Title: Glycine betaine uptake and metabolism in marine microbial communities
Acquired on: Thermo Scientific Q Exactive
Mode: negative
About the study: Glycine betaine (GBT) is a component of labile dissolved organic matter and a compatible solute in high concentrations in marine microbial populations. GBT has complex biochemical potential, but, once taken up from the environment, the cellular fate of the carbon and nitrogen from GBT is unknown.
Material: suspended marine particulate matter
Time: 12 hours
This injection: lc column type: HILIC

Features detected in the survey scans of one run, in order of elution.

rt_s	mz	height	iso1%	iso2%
672	162.9593	1.1e5	-	-
674	131.0354	5.2e5	-	-
674	148.0508	4.9e5	-	-
674	136.0507	4.5e5	-	-
674	82.0399	3.9e5	-	-
674	134.0351	3.5e5	-	-
674	68.0130	3.5e5	-	-
674	122.0349	3.3e5	-	-
674	110.0349	2.8e5	-	-
674	133.0510	2.8e5	-	-
674	175.0617	2.4e5	-	-
674	88.0392	2.1e5	-	-
674	125.0345	1.9e5	-	-
674	111.0554	1.8e5	-	-
674	138.0663	1.6e5	-	-
674	144.0558	1.4e5	-	-
674	171.1385	1.2e5	-	-
675	121.0509	3.2e5	-	-
675	61.0099	1.8e5	-	-
676	162.0666	1.6e5	-	-
677	182.9550	7.6e4	-	-
678	91.0581	5.2e5	-	-
678	222.9148	2.1e5	-	-
678	312.1305	2.1e5	-	-
678	141.0005	1.2e5	-	-
679	96.9763	1.6e5	-	-
680	124.0506	1.6e5	-	-
681	256.2364	7.6e4	-	-
682	132.9834	4.0e5	-	-
684	60.9567	3.2e5	-	-
684	60.9668	2.3e5	-	-
685	243.0988	1.4e5	-	-
686	146.0239	1.3e5	-	-
688	214.9335	1.8e5	-	-
688	114.0186	1.5e5	-	-
688	112.9982	1.3e5	-	-
689	76.9902	3.0e5	-	-
689	122.9666	1.2e5	-	-
689	203.9283	1.1e5	-	-
690	65.0134	2.0e5	-	-
691	133.9842	1.4e5	-	-
692	131.0354	5.1e5	-	-
692	171.0668	4.0e5	-	-
692	163.0618	3.5e5	-	-
692	130.0401	3.3e5	-	-
692	92.0242	3.0e5	-	-
692	162.0666	2.1e5	-	-
692	173.0824	1.7e5	-	-
692	101.0233	1.6e5	-	-
692	111.0553	1.5e5	-	-
692	256.9468	1.2e5	-	-
692	99.0189	1.1e5	-	-
693	118.0400	3.5e5	-	-
693	61.0270	3.0e5	-	-
693	122.0349	2.3e5	-	-
693	272.9245	1.4e5	-	-
693	144.0558	1.2e5	-	-
693	322.9185	8.9e4	-	-
694	190.9744	1.8e5	-	-
694	174.9736	1.0e5	-	-
695	60.9668	2.4e5	-	-
695	280.9057	2.0e5	-	-
695	114.9351	1.9e5	-	-
695	129.0548	8.6e4	-	-
696	80.0105	1.8e5	-	-
696	134.9810	1.3e5	-	-
696	129.0911	1.1e5	-	-
697	61.0050	2.0e5	-	-
698	61.0043	2.7e5	-	-
698	339.9046	2.1e5	-	-
698	197.0216	1.3e5	-	-
698	337.9064	5.3e5	-	-
698	171.0057	4.0e5	-	-
698	256.0956	1.7e5	-	-
699	318.0964	4.8e5	-	-
699	237.1244	1.1e5	-	-
700	105.0447	5.0e5	-	-
700	61.0040	2.9e5	-	-
700	280.1041	1.6e5	-	-
700	198.0781	1.5e5	-	-
700	116.9334	1.4e5	-	-
701	82.0286	3.1e5	-	-
701	145.0609	3.0e5	-	-
701	80.9156	1.6e5	-	-
701	171.1383	1.1e5	-	-
701	87.0188	8.5e4	-	-
702	246.9300	2.3e5	-	-
703	175.0611	2.6e5	-	-
703	348.8699	1.4e5	-	-
703	198.9557	1.4e5	-	-
704	101.0233	1.2e5	-	-
704	102.0549	1.0e5	-	-
705	272.9245	1.5e5	-	-
706	331.1152	4.2e5	-	-
706	161.0449	1.9e5	-	-
706	287.1251	1.7e5	-	-
706	85.0284	1.3e5	-	-
706	141.0006	1.3e5	-	-
707	181.0137	1.9e5	-	-
708	60.9474	4.4e5	-	-
709	227.9666	2.0e5	-	-
709	346.8723	9.9e4	-	-
710	162.0666	1.6e5	-	-
710	138.0187	1.2e5	-	-
710	199.1698	1.2e5	-	-
711	61.0273	3.3e5	-	-
711	237.1243	1.2e5	-	-
711	211.0374	3.6e5	-	-
711	68.0130	3.2e5	-	-
711	124.0506	2.3e5	-	-
711	65.0134	2.2e5	-	-
711	138.0663	1.3e5	-	-
712	375.1316	2.2e5	-	-
713	148.0508	3.8e5	-	-
713	61.0359	3.5e5	-	-
713	375.1191	1.5e5	-	-
713	110.0349	1.2e5	-	-
713	80.9156	1.1e5	-	-
714	352.1463	5.0e5	-	-
714	171.0669	4.9e5	-	-
714	121.0509	4.9e5	-	-
714	120.0557	4.8e5	-	-
714	157.0512	3.6e5	-	-
714	186.0780	3.2e5	-	-
714	416.1454	3.0e5	-	-
715	389.1266	1.8e5	-	-
715	355.1535	1.1e5	-	-
716	214.0774	1.6e5	-	-
716	105.9348	1.3e5	-	-
717	88.0028	1.2e5	-	-
718	391.0210	7.6e4	-	-
720	188.9539	1.8e5	-	-
720	139.0315	1.7e5	-	-
721	339.9046	1.9e5	-	-
721	80.0106	1.5e5	-	-
721	74.0235	1.2e5	-	-
722	346.0563	2.1e5	-	-
723	146.0239	9.3e4	-	-
724	63.9995	1.7e5	-	-
724	92.0242	4.9e5	-	-
724	163.0618	4.5e5	-	-
724	131.0342	4.4e5	-	-
724	122.0349	3.8e5	-	-
724	136.0506	3.8e5	-	-
724	134.0350	3.8e5	-	-
724	175.0612	2.1e5	-	-
725	339.0372	1.9e5	-	-
726	227.9632	2.3e5	-	-
727	237.1243	1.3e5	-	-
727	202.0029	1.2e5	-	-
728	339.0249	1.5e5	-	-
729	168.0272	2.8e5	-	-
729	186.0254	2.7e5	-	-
730	102.0549	4.3e5	-	-
730	128.0343	3.6e5	-	-
730	60.9570	2.3e5	-	-
730	194.9964	2.0e5	-	-
730	226.0183	1.9e5	-	-
732	138.0662	1.4e5	-	-
733	85.0284	1.7e5	-	-
735	161.0449	2.7e5	-	-
736	60.9566	3.3e5	-	-
736	215.0740	2.8e5	-	-
736	107.0240	1.8e5	-	-
736	173.0827	1.5e5	-	-
737	214.0483	2.8e5	-	-
737	80.9156	1.5e5	-	-
737	171.1384	1.3e5	-	-
738	125.8989	1.0e5	-	-
739	93.0334	2.8e5	-	-
739	82.0287	2.7e5	-	-
739	112.9981	1.8e5	-	-
740	65.0134	4.9e5	-	-
740	99.0188	1.8e5	-	-
740	214.9335	1.4e5	-	-
741	68.0130	3.3e5	-	-
741	60.9667	3.2e5	-	-
741	186.0781	2.8e5	-	-
741	61.0272	2.7e5	-	-
741	190.9745	1.9e5	-	-
741	162.0666	1.9e5	-	-
741	108.0192	1.5e5	-	-
741	141.0006	1.2e5	-	-
742	158.0075	4.7e5	-	-
742	132.0293	2.9e5	-	-
742	146.0236	1.1e5	-	-
744	134.9810	1.9e5	-	-
746	114.0186	1.5e5	-	-
748	68.0130	4.8e5	-	-
748	148.0507	4.5e5	-	-
748	157.0511	4.5e5	-	-
748	82.0287	4.4e5	-	-
748	120.0557	4.2e5	-	-
748	92.0243	4.2e5	-	-
748	130.0401	4.0e5	-	-
748	186.0780	3.8e5	-	-
748	171.0669	3.8e5	-	-
748	163.0618	3.6e5	-	-
748	82.0399	3.6e5	-	-
748	150.0665	3.5e5	-	-
748	123.0554	3.4e5	-	-
748	133.0510	3.2e5	-	-
748	124.0507	3.0e5	-	-
748	122.0350	2.7e5	-	-
748	111.0553	2.4e5	-	-
748	189.0776	2.3e5	-	-
748	65.9972	2.0e5	-	-
748	95.0240	2.0e5	-	-
748	177.0775	1.9e5	-	-
748	101.0233	1.7e5	-	-
748	149.0460	1.7e5	-	-
748	147.0668	1.5e5	-	-
748	146.0715	1.5e5	-	-
748	172.0622	1.5e5	-	-
748	74.0235	1.5e5	-	-
748	202.0730	1.4e5	-	-
748	137.0347	1.3e5	-	-
749	121.0509	4.5e5	-	-
749	61.0046	4.1e5	-	-
749	118.0400	3.8e5	-	-
749	131.0354	3.7e5	-	-
749	105.0447	3.7e5	-	-
749	77.0534	3.2e5	-	-
749	198.0782	1.8e5	-	-
749	144.0558	1.6e5	-	-
749	141.0005	1.0e5	-	-
750	63.9995	1.7e5	-	-
750	129.0183	1.4e5	-	-
751	61.0270	2.8e5	-	-
751	133.9842	1.8e5	-	-
751	145.0133	1.4e5	-	-
751	256.9112	1.3e5	-	-
751	174.9737	9.2e4	-	-
752	61.0168	3.1e5	-	-
752	73.0283	2.9e5	-	-
752	249.9703	1.5e5	-	-
752	122.9665	1.1e5	-	-
753	75.9934	2.7e5	-	-
753	304.9206	8.9e4	-	-
754	80.9735	1.3e5	-	-
754	80.0106	1.3e5	-	-
755	60.9567	3.3e5	-	-
755	237.1246	1.2e5	-	-
755	72.0079	1.0e5	-	-
756	61.0359	4.0e5	-	-
756	171.0058	1.4e5	-	-
756	129.0912	1.3e5	-	-
760	120.0557	4.6e5	-	-
760	147.0667	2.0e5	-	-
760	146.0715	1.7e5	-	-
761	60.9670	3.8e5	-	-
761	159.0669	2.6e5	-	-
761	175.0619	2.2e5	-	-
762	65.0134	4.1e5	-	-
762	122.0349	3.4e5	-	-
762	124.0506	2.4e5	-	-
762	177.0775	1.8e5	-	-
762	99.0189	1.6e5	-	-
763	101.0233	1.2e5	-	-
764	125.8990	1.2e5	-	-
765	352.1464	5.4e5	-	-
765	181.0137	3.6e5	-	-
765	375.1191	2.0e5	-	-
765	416.1455	1.7e5	-	-
765	105.9348	1.1e5	-	-
765	118.0401	3.9e5	-	-
765	375.1316	2.3e5	-	-
767	256.2367	9.8e4	-	-
767	76.9688	1.4e5	-	-
768	256.9469	1.2e5	-	-
771	61.9986	2.3e5	-	-
772	61.0271	3.2e5	-	-
773	61.0050	2.4e5	-	-
773	61.0169	2.2e5	-	-
773	122.9665	9.8e4	-	-
774	60.9669	3.0e5	-	-
774	85.0283	1.3e5	-	-
774	125.8991	1.0e5	-	-
775	112.9982	1.7e5	-	-
775	129.0912	1.0e5	-	-
776	115.0026	1.6e5	-	-
777	103.0026	5.3e5	-	-
777	177.0775	2.1e5	-	-
777	119.0605	9.6e4	-	-
779	157.0512	5.5e5	-	-
779	148.0508	5.3e5	-	-
779	120.0557	5.1e5	-	-
779	118.0400	5.0e5	-	-
779	163.0618	4.7e5	-	-
779	186.0781	3.0e5	-	-
779	162.0666	3.0e5	-	-
779	161.0461	2.3e5	-	-
779	187.0619	2.0e5	-	-
779	173.0462	2.0e5	-	-
779	146.0715	1.9e5	-	-
779	119.0240	1.9e5	-	-
779	133.0398	1.8e5	-	-
779	144.0558	1.8e5	-	-
779	172.0622	1.8e5	-	-
779	202.0731	1.7e5	-	-
779	190.0730	1.4e5	-	-
779	165.0774	1.1e5	-	-
779	108.0551	1.1e5	-	-
781	156.9424	3.2e5	-	-
781	146.0351	1.6e5	-	-
781	137.0347	1.4e5	-	-
782	101.0597	2.7e5	-	-
783	92.0494	1.7e5	-	-
784	122.0349	4.7e5	-	-
784	98.0236	3.9e5	-	-
784	95.0240	3.4e5	-	-
784	214.0805	2.7e5	-	-
784	149.0460	2.3e5	-	-
784	125.0346	2.3e5	-	-
784	198.9557	1.7e5	-	-
784	80.0106	1.6e5	-	-
784	96.0080	1.2e5	-	-
784	86.0236	2.7e5	-	-
784	210.0592	2.1e5	-	-
784	256.9468	1.7e5	-	-
784	236.9147	1.5e5	-	-
784	100.0393	1.1e5	-	-
784	105.9349	9.1e4	-	-
785	97.0396	2.0e5	-	-
786	173.0826	2.1e5	-	-
786	65.9973	2.1e5	-	-
788	304.9206	1.2e5	-	-
789	61.0269	3.1e5	-	-
789	256.9112	2.0e5	-	-
790	286.8891	1.3e5	-	-
790	94.9920	1.0e5	-	-
791	60.9780	2.5e5	-	-
791	245.9139	1.6e5	-	-
791	138.0188	1.3e5	-	-
792	180.9575	4.8e5	-	-
792	157.0116	1.3e5	-	-
792	61.0097	1.3e5	-	-
792	322.9189	9.5e4	-	-
792	191.9753	9.2e4	-	-
793	214.9335	1.8e5	-	-
793	274.9092	1.3e5	-	-
795	203.9286	1.9e5	-	-
796	205.1595	2.4e5	-	-
797	172.9762	3.6e5	-	-
797	253.9027	1.9e5	-	-
797	160.0509	1.5e5	-	-
798	163.0618	5.6e5	-	-
798	68.0130	5.5e5	-	-
798	122.0349	5.4e5	-	-
798	134.0350	5.2e5	-	-
798	130.0401	5.1e5	-	-
798	157.0512	5.0e5	-	-
798	171.0669	4.8e5	-	-
798	133.0510	4.6e5	-	-
798	118.0400	4.5e5	-	-
798	159.0669	4.3e5	-	-
798	123.0554	4.1e5	-	-
798	186.0781	4.1e5	-	-
798	110.0349	3.8e5	-	-
798	108.0192	3.4e5	-	-
798	189.0775	3.3e5	-	-
798	138.0664	3.0e5	-	-
798	111.0553	3.0e5	-	-
798	147.0667	2.8e5	-	-
798	90.0086	2.7e5	-	-
798	162.0666	2.7e5	-	-
798	172.0623	2.3e5	-	-
798	119.0241	2.1e5	-	-
798	137.0347	2.1e5	-	-
798	96.0556	1.9e5	-	-
798	114.0186	1.9e5	-	-
798	202.0732	1.7e5	-	-
798	171.1384	1.7e5	-	-
798	121.0397	1.6e5	-	-
799	100.9845	2.8e5	-	-
799	280.9059	2.4e5	-	-
800	148.9611	4.4e5	-	-
800	213.0885	1.2e5	-	-
801	61.0038	4.5e5	-	-
801	61.0270	2.9e5	-	-
801	272.9246	2.1e5	-	-
801	74.0235	1.9e5	-	-
801	146.0239	1.1e5	-	-
801	80.9156	1.1e5	-	-
801	244.9036	1.0e5	-	-
802	105.9348	1.1e5	-	-
803	134.0715	1.7e5	-	-
803	80.0106	1.7e5	-	-
803	210.0783	1.3e5	-	-
804	301.1636	1.5e5	-	-
804	101.0233	1.2e5	-	-
804	214.0770	1.1e5	-	-
804	61.0169	3.2e5	-	-
804	94.9920	1.2e5	-	-
804	141.0005	1.1e5	-	-
806	122.9664	1.1e5	-	-
807	111.0553	2.5e5	-	-
807	246.9301	2.5e5	-	-
807	114.0186	2.1e5	-	-
807	87.0076	1.9e5	-	-
